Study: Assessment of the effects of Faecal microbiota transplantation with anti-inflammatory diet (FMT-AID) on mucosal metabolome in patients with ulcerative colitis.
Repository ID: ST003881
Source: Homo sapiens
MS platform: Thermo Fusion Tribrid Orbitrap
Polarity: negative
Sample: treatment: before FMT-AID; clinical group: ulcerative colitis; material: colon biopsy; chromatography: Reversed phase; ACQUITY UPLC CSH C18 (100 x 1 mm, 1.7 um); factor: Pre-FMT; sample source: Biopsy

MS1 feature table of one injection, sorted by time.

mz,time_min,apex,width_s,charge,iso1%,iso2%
243.0625,8.89,1.5e5,47,-,-,-
132.8677,8.89,1.4e5,77,-,-,-
258.9162,8.89,1.4e5,61,-,-,-
267.0738,8.89,1.2e5,47,1,10,-
102.9487,8.89,1.0e5,61,-,-,-
173.8943,8.89,8.0e4,43,-,-,-
326.9038,8.89,8.0e4,59,-,-,-
134.8648,8.89,7.4e4,75,-,-,-
409.2240,8.89,6.4e4,17,1,23,-
103.9202,8.89,6.0e4,52,-,-,-
387.2395,8.89,5.8e4,10,-,-,-
138.9068,8.89,5.7e4,43,-,-,-
141.8680,8.89,5.0e4,43,-,-,-
174.8649,8.89,4.4e4,31,-,-,-
194.9243,8.89,4.3e4,185,-,-,-
159.8786,8.89,3.7e4,30,-,-,-
207.9187,8.89,3.4e4,58,-,-,-
240.9110,8.89,3.0e4,56,-,-,-
196.0227,8.89,2.5e4,54,-,-,-
297.0832,8.89,2.1e4,42,-,-,-
302.1437,8.89,2.1e4,7,-,-,-
104.9280,8.89,2.0e4,59,-,-,-
257.1398,8.89,1.9e4,45,-,-,-
148.9389,8.89,1.9e4,150,-,-,-
266.0885,8.89,1.9e4,49,-,-,-
178.9043,8.89,1.9e4,44,-,-,-
228.0644,8.89,1.9e4,57,-,-,-
180.0666,8.89,1.6e4,38,-,-,-
438.9795,8.89,1.6e4,63,-,-,-
233.9708,8.89,1.5e4,35,-,-,-
219.9551,8.89,1.5e4,26,-,-,-
276.0180,8.89,1.5e4,12,-,-,-
124.8911,8.89,1.5e4,40,-,-,-
136.9097,8.91,1.8e5,45,-,-,-
182.8967,8.91,1.2e5,43,-,-,-
192.9288,8.91,1.1e5,308,-,-,-
293.1610,8.91,6.1e4,10,-,-,-
213.1133,8.91,5.0e4,17,-,-,-
257.1662,8.91,4.9e4,10,-,-,-
175.8913,8.91,4.6e4,42,-,-,-
188.9331,8.91,3.7e4,61,-,-,-
197.8898,8.91,3.7e4,43,-,-,-
265.1085,8.91,3.4e4,9,-,-,-
244.0020,8.91,2.9e4,7,-,-,-
379.1882,8.91,2.2e4,9,-,-,-
144.9432,8.91,1.8e4,50,-,-,-
259.8165,8.91,1.7e4,63,-,-,-
125.8731,8.91,1.7e4,50,-,-,-
250.8844,8.91,1.5e4,37,-,-,-
235.8583,8.91,1.5e4,47,-,-,-
122.8941,8.94,5.7e4,45,-,-,-
222.0773,8.94,4.1e4,40,-,-,-
389.2551,8.94,4.0e4,9,-,-,-
260.9166,8.94,3.7e4,136,-,-,-
143.8651,8.94,3.3e4,51,-,-,-
306.0583,8.94,2.9e4,50,-,-,-
157.8629,8.94,2.2e4,50,-,-,-
271.8352,8.94,1.9e4,40,-,-,-
308.8642,8.94,1.6e4,19,-,-,-
195.8109,8.97,1.0e5,51,-,-,-
413.2188,8.97,5.2e4,16,-,-,-
269.8381,8.97,2.2e4,47,-,-,-
178.9488,8.97,1.5e4,17,-,-,-
407.2082,9.00,1.6e5,10,-,-,-
163.0400,9.00,1.5e5,94,1,9,-
223.0977,9.00,1.5e5,7,-,-,-
411.2395,9.00,1.4e5,12,1,21,-
197.8079,9.00,1.2e5,52,-,-,-
187.8610,9.00,7.8e4,45,-,-,-
397.1788,9.00,7.2e4,5,-,-,-
199.8050,9.00,5.3e4,61,-,-,-
189.8580,9.00,4.9e4,49,-,-,-
291.1717,9.00,3.0e4,7,-,-,-
472.2381,9.00,2.5e4,17,-,-,-
209.1183,9.00,2.0e4,14,-,-,-
262.9120,9.00,1.6e4,77,-,-,-
316.1593,9.00,1.5e4,7,-,-,-
248.0178,9.00,1.5e4,28,-,-,-
145.9416,9.00,1.5e4,52,-,-,-
259.1818,9.03,6.5e4,9,-,-,-
424.1984,9.03,4.7e4,7,-,-,-
302.1977,9.03,4.2e4,10,-,-,-
336.8593,9.03,3.5e4,38,-,-,-
225.1133,9.03,3.0e4,19,-,-,-
381.2038,9.03,3.0e4,10,-,-,-
231.0276,9.03,2.4e4,87,-,-,-
326.8304,9.03,2.0e4,38,-,-,-
731.3271,9.03,2.0e4,10,-,-,-
591.2435,9.03,1.9e4,12,-,-,-
617.7384,9.03,1.8e4,30,-,-,-
197.1183,9.03,1.6e4,24,-,-,-
179.1077,9.03,1.5e4,7,-,-,-
159.1026,9.06,2.2e5,9,-,-,-
129.9757,9.06,1.2e5,85,-,-,-
183.1026,9.06,8.8e4,7,-,-,-
368.2166,9.06,6.2e4,21,-,-,-
394.8914,9.06,4.3e4,66,-,-,-
541.2666,9.06,3.9e4,12,-,-,-
430.2091,9.06,2.5e4,14,-,-,-
189.9315,9.06,2.5e4,121,-,-,-
148.9187,9.06,2.2e4,134,-,-,-
191.9316,9.06,2.1e4,37,-,-,-
272.1871,9.09,2.0e5,7,-,-,-
253.1084,9.09,1.5e5,9,-,-,-
154.9904,9.09,1.4e5,7,-,-,-
240.0515,9.09,1.2e5,12,-,-,-
413.2552,9.09,7.0e4,23,1,24,-
209.0820,9.09,5.6e4,5,-,-,-
450.2077,9.09,5.3e4,7,-,-,-
156.9875,9.09,4.4e4,7,-,-,-
287.1504,9.09,3.3e4,10,-,-,-
403.1901,9.09,3.1e4,23,-,-,-
166.0508,9.09,2.6e4,12,-,-,-
215.9219,9.09,2.5e4,54,-,-,-
585.2539,9.09,2.1e4,43,2,67,-
253.9189,9.09,1.8e4,91,-,-,-
91.0552,9.09,1.6e4,40,-,-,-
233.1548,9.09,1.5e4,308,-,-,-
140.9860,9.12,6.6e4,291,-,-,-
283.1555,9.12,5.8e4,10,-,-,-
146.9233,9.12,5.3e4,169,-,-,-
469.2465,9.12,5.2e4,7,-,-,-
445.2451,9.12,3.5e4,19,-,-,-
407.0075,9.12,1.6e4,66,-,-,-
179.0713,9.15,2.3e5,7,-,-,-
215.0514,9.15,7.4e4,9,-,-,-
120.0124,9.15,6.5e4,7,-,-,-
391.2134,9.15,3.1e4,16,-,-,-
299.0314,9.15,2.3e4,23,-,-,-
396.8916,9.15,1.5e4,40,-,-,-
401.0885,9.18,8.0e4,7,-,-,-
819.3842,9.18,6.3e4,9,1,54,-
223.1340,9.18,5.4e4,7,-,-,-
454.2277,9.18,4.6e4,9,-,-,-
237.1123,9.18,2.9e4,10,-,-,-
357.1924,9.18,2.7e4,7,-,-,-
365.1976,9.18,2.4e4,23,-,-,-
173.1183,9.20,1.5e5,7,-,-,-
299.1656,9.20,6.4e4,9,-,-,-
283.0209,9.20,5.5e4,7,-,-,-
325.1664,9.20,4.5e4,17,-,-,-
316.2135,9.20,4.3e4,9,-,-,-
267.0877,9.20,3.7e4,9,-,-,-
248.0437,9.20,3.6e4,7,-,-,-
255.0729,9.20,3.4e4,7,-,-,-
640.2921,9.20,3.1e4,9,-,-,-
195.0663,9.20,1.5e4,14,-,-,-
253.1448,9.23,2.5e5,14,1,13,-
415.2710,9.23,1.3e5,9,-,-,-
289.0693,9.23,1.1e5,10,-,-,-
237.1136,9.23,9.3e4,5,-,-,-
225.1497,9.23,9.0e4,7,-,-,-
199.1340,9.23,8.6e4,9,-,-,-
211.1340,9.23,6.8e4,10,-,-,-
243.8900,9.23,2.1e4,52,-,-,-
197.0202,9.23,2.0e4,10,-,-,-
233.8612,9.23,2.0e4,52,-,-,-
191.9188,9.23,1.6e4,57,-,-,-
278.1531,9.26,1.4e5,7,-,-,-
289.1062,9.26,1.1e5,7,-,-,-
241.1448,9.26,9.4e4,10,-,-,-
297.1707,9.26,2.8e4,9,-,-,-
259.1918,9.26,2.4e4,12,-,-,-
584.2661,9.26,2.3e4,7,-,-,-
437.2165,9.29,2.4e5,9,1,18,-
345.2288,9.29,1.5e5,7,-,-,-
405.2056,9.29,1.5e5,9,1,21,30
227.1290,9.29,1.4e5,10,-,-,-
187.1339,9.29,1.3e5,7,-,-,-
169.0870,9.29,1.2e5,14,-,-,-
399.2031,9.29,1.2e5,7,-,-,-
371.2445,9.29,1.0e5,12,1,20,-
431.2295,9.29,9.1e4,9,-,-,-
327.2183,9.29,6.6e4,37,-,-,-
415.2345,9.29,6.2e4,7,-,-,-
432.2247,9.29,6.1e4,9,-,-,-
221.1184,9.29,5.8e4,10,-,-,-
469.1542,9.29,5.2e4,14,-,-,-
412.1986,9.29,5.1e4,10,-,-,-
505.2054,9.29,3.9e4,20,-,-,-
201.1496,9.29,3.8e4,9,-,-,-
385.1795,9.29,3.7e4,9,-,-,-
427.1880,9.29,3.3e4,7,-,-,-
449.1284,9.29,3.2e4,7,-,-,-
435.2009,9.29,2.7e4,17,-,-,-
297.1351,9.29,2.2e4,7,-,-,-
259.1553,9.29,2.0e4,38,-,-,-
203.1289,9.29,1.5e4,10,-,-,-
272.1871,9.32,2.8e5,7,1,15,-
294.1845,9.32,1.5e5,5,-,-,-
411.2396,9.32,1.1e5,9,-,-,-
461.2164,9.32,3.3e4,14,-,-,-
527.2511,9.32,2.5e4,18,-,-,-
307.0223,9.32,2.4e4,21,-,-,-
772.3389,9.32,2.2e4,70,-,-,-
273.1711,9.32,2.1e4,31,-,-,-
646.1898,9.35,1.9e5,7,1,40,-
658.1738,9.35,6.8e4,7,-,-,-
682.1512,9.35,5.8e4,7,-,-,-
650.1404,9.35,5.6e4,7,-,-,-
728.1572,9.35,3.6e4,7,-,-,-
271.1554,9.35,3.5e4,14,-,-,-
429.2055,9.35,3.0e4,9,-,-,-
451.2325,9.35,2.6e4,16,-,-,-
487.1934,9.38,1.7e5,7,-,-,-
177.0920,9.38,7.0e4,7,-,-,-
409.2240,9.38,5.4e4,9,-,-,-
365.2106,9.38,3.3e4,14,-,-,-
255.1605,9.38,3.3e4,9,-,-,-
233.1185,9.41,2.8e5,7,-,-,-
335.2233,9.41,2.3e5,7,1,19,-
309.1709,9.41,2.2e5,9,-,-,-
409.1771,9.41,2.1e5,9,-,-,-
436.1961,9.41,1.3e5,7,-,-,-
189.1285,9.41,1.2e5,7,-,-,-
271.2071,9.41,1.0e5,7,-,-,-
357.0621,9.41,6.2e4,18,-,-,-
397.2214,9.41,6.0e4,18,-,-,-
435.1798,9.41,5.8e4,7,-,-,-
411.1742,9.41,5.3e4,7,-,-,-
392.2297,9.41,2.6e4,12,-,-,-
389.2107,9.44,2.6e5,7,1,18,-
453.2866,9.44,2.4e5,5,-,-,-
173.1183,9.44,2.2e5,7,-,-,-
394.2969,9.44,2.1e5,5,-,-,-
407.2810,9.44,1.7e5,5,-,-,-
416.2298,9.44,1.6e5,7,-,-,-
317.2127,9.44,1.4e5,7,-,-,-
195.1027,9.44,1.3e5,11,-,-,-
453.1593,9.44,9.9e4,7,-,-,-
464.1841,9.44,6.0e4,7,-,-,-
293.1801,9.44,3.4e4,28,-,-,-
235.0977,9.44,3.4e4,14,-,-,-
238.0723,9.44,2.7e4,11,-,-,-
88.0403,9.44,1.5e4,93,-,-,-
330.1750,9.47,1.2e5,9,-,-,-
223.1341,9.47,7.8e4,12,-,-,-
726.4716,9.47,7.1e4,7,-,-,-
353.1614,9.47,6.2e4,9,-,-,-
239.0599,9.47,5.9e4,16,-,-,-
267.1606,9.47,5.1e4,30,-,-,-
307.1552,9.47,2.3e4,23,-,-,-
492.1818,9.50,2.7e5,7,1,27,-
227.0482,9.50,1.6e5,7,-,-,-
256.1922,9.50,1.6e5,7,-,-,-
464.2772,9.50,7.8e4,7,-,-,-
504.2030,9.50,7.2e4,13,-,-,-
229.0453,9.50,5.3e4,7,-,-,-
509.3006,9.50,4.0e4,9,-,-,-
113.9889,9.50,3.7e4,298,-,-,-
187.1340,9.53,2.2e5,7,-,-,-
672.4069,9.53,1.6e5,7,1,40,-
420.2721,9.53,1.1e5,7,-,-,-
191.1078,9.53,9.9e4,7,-,-,-
686.4225,9.53,9.6e4,7,1,38,-
215.1654,9.53,7.7e4,9,-,-,-
185.1183,9.53,6.7e4,11,-,-,-
538.2937,9.53,5.8e4,9,-,-,-
640.4017,9.53,4.2e4,9,-,-,-
252.0882,9.53,3.6e4,7,-,-,-
488.2386,9.53,3.6e4,16,-,-,-
269.1399,9.53,3.3e4,25,-,-,-
299.9197,9.53,1.6e4,11,-,-,-
207.1392,9.56,2.6e5,9,-,-,-
459.2035,9.56,1.2e5,7,-,-,-
331.1920,9.56,9.1e4,11,-,-,-
315.1819,9.56,7.0e4,9,-,-,-
211.1341,9.56,3.7e4,16,-,-,-
163.0763,9.56,3.0e4,11,-,-,-
341.1964,9.56,2.5e4,79,-,-,-
220.1470,9.59,2.4e5,7,-,-,-
356.1721,9.59,2.0e5,7,-,-,-
377.1589,9.59,1.7e5,7,-,-,-
393.1019,9.59,1.3e5,7,-,-,-
429.1514,9.59,1.0e5,7,-,-,-
351.1352,9.59,8.9e4,5,-,-,-
355.1769,9.59,6.6e4,8,-,-,-
345.1481,9.59,6.2e4,8,-,-,-
346.2970,9.59,6.2e4,7,-,-,-
465.2483,9.59,3.2e4,14,-,-,-
299.1868,9.59,2.6e4,47,-,-,-
210.0773,9.62,2.4e5,7,-,-,-
343.0730,9.62,2.3e5,63,1,20,-
195.1391,9.62,1.5e5,7,-,-,-
378.1542,9.62,1.1e5,7,-,-,-
293.1668,9.62,7.9e4,7,-,-,-
209.1548,9.62,4.5e4,14,-,-,-
516.2954,9.62,4.3e4,7,-,-,-
337.1665,9.62,4.2e4,12,-,-,-
445.2218,9.62,4.0e4,10,-,-,-
293.1843,9.62,3.6e4,7,-,-,-
283.0617,9.62,2.6e4,9,-,-,-
401.1953,9.65,2.5e5,8,1,20,-
233.1185,9.65,2.3e5,7,-,-,-
280.0831,9.65,1.4e5,5,-,-,-
325.2023,9.65,1.1e5,8,-,-,-
369.1846,9.65,1.0e5,7,-,-,-
433.1336,9.65,7.0e4,7,-,-,-
309.1019,9.65,1.9e4,134,-,-,-
355.2497,9.67,2.2e5,14,1,19,-
244.1379,9.67,1.2e5,8,-,-,-
451.2711,9.67,8.9e4,7,-,-,-
307.1921,9.67,6.7e4,7,-,-,-
329.1975,9.67,3.4e4,14,-,-,-
319.1918,9.67,3.2e4,7,-,-,-
217.1446,9.67,2.2e4,10,-,-,-
369.1749,9.67,1.8e4,52,-,-,-
297.1622,9.67,1.7e4,14,-,-,-
447.2374,9.70,2.5e5,7,-,-,-
345.2288,9.70,2.4e5,5,-,-,-
399.2032,9.70,1.9e5,7,-,-,-
146.9658,9.70,1.7e5,45,-,-,-
442.2456,9.70,1.5e5,7,-,-,-
415.2266,9.70,1.5e5,7,1,35,-
479.1751,9.70,1.5e5,7,-,-,-
451.1717,9.70,1.3e5,5,-,-,-
193.9917,9.70,1.1e5,82,-,-,-
593.3362,9.70,1.1e5,7,1,35,-
441.2504,9.70,1.0e5,5,-,-,-
255.1605,9.70,9.0e4,8,-,-,-
317.2127,9.70,8.7e4,5,-,-,-
411.2762,9.70,6.8e4,10,-,-,-
287.2232,9.70,5.8e4,33,-,-,-
179.1078,9.70,5.4e4,7,-,-,-
341.1797,9.70,5.3e4,108,-,-,-
261.1501,9.70,4.6e4,7,-,-,-
463.2324,9.70,4.2e4,8,-,-,-
528.2647,9.70,4.2e4,93,-,-,-
326.2342,9.70,3.6e4,9,-,-,-
279.1607,9.70,2.7e4,26,-,-,-
165.0556,9.70,2.7e4,24,-,-,-
411.0614,9.70,1.9e4,24,-,-,-
323.2233,9.70,1.8e4,42,-,-,-
365.2339,9.70,1.8e4,21,-,-,-
88.0403,9.70,1.8e4,95,-,-,-
210.0409,9.70,1.5e4,23,-,-,-
367.1591,9.70,1.5e4,80,-,-,-
255.1216,9.73,1.4e5,7,-,-,-
224.0930,9.73,1.4e5,7,-,-,-
357.2654,9.73,1.4e5,10,1,22,-
375.2184,9.73,1.3e5,9,1,22,-
534.3577,9.73,9.4e4,23,1,36,-
397.1876,9.73,8.8e4,9,-,-,-
316.9483,9.73,7.7e4,61,-,-,-
235.1342,9.73,6.7e4,9,-,-,-
236.0931,9.73,6.0e4,5,-,-,-
259.1919,9.73,5.3e4,7,-,-,-
287.1870,9.73,5.3e4,9,-,-,-
568.3632,9.73,3.4e4,15,-,-,-
716.2679,9.73,3.2e4,12,-,-,-
295.1556,9.73,3.1e4,8,-,-,-
135.8946,9.73,3.1e4,42,-,-,-
384.9359,9.73,2.8e4,59,-,-,-
118.9326,9.73,2.6e4,80,-,-,-
295.1917,9.73,2.3e4,23,-,-,-
430.3184,9.73,2.2e4,9,-,-,-
396.8916,9.73,1.7e4,56,-,-,-
301.2024,9.73,1.6e4,21,-,-,-
321.2077,9.76,8.7e4,7,-,-,-
229.1811,9.76,7.2e4,9,-,-,-
357.2077,9.76,3.6e4,9,-,-,-
173.4681,9.79,5.1e4,31,-,-,-
306.9194,9.79,1.9e4,52,-,-,-
249.1499,9.82,2.1e5,7,-,-,-
213.1497,9.82,1.1e5,9,-,-,-
391.2252,9.82,5.5e4,7,-,-,-
225.1498,9.82,2.4e4,12,-,-,-
393.1821,9.82,2.1e4,10,-,-,-
381.2653,9.84,2.5e5,19,1,21,-
388.3439,9.84,2.0e5,7,-,-,-
215.1653,9.84,1.8e5,9,-,-,-
453.2363,9.84,8.1e4,5,-,-,-
427.2110,9.84,5.0e4,7,-,-,-
624.2974,9.84,3.8e4,24,-,-,-
315.2178,9.84,2.1e4,40,-,-,-
452.9235,9.84,2.1e4,43,-,-,-
253.1811,9.84,1.9e4,28,-,-,-
339.2179,9.84,1.8e4,9,-,-,-
163.8973,9.84,1.8e4,33,-,-,-
360.0382,9.84,1.6e4,31,-,-,-
480.3103,9.87,2.7e5,12,1,20,-
522.1922,9.87,2.1e5,7,1,28,-
348.2185,9.87,1.8e5,7,-,-,-
222.0772,9.87,1.1e5,7,-,-,-
311.1857,9.87,8.7e4,9,-,-,-
351.1816,9.87,5.3e4,10,-,-,-
279.2332,9.87,3.0e4,7,-,-,-
100.9348,9.87,2.7e4,36,-,-,-
333.1359,9.87,2.3e4,79,-,-,-
131.0711,9.87,1.5e4,35,-,-,-
257.1760,9.90,1.6e5,9,-,-,-
315.1968,9.90,1.5e5,7,-,-,-
303.2332,9.90,9.2e4,12,-,-,-
115.9225,9.90,6.2e4,22,-,-,-
532.2899,9.90,5.3e4,7,-,-,-
269.1761,9.90,3.1e4,14,-,-,-
471.1993,9.90,2.9e4,12,-,-,-
130.9465,9.90,2.4e4,28,-,-,-
119.9074,9.90,2.1e4,19,-,-,-
499.2937,9.90,2.1e4,86,-,-,-
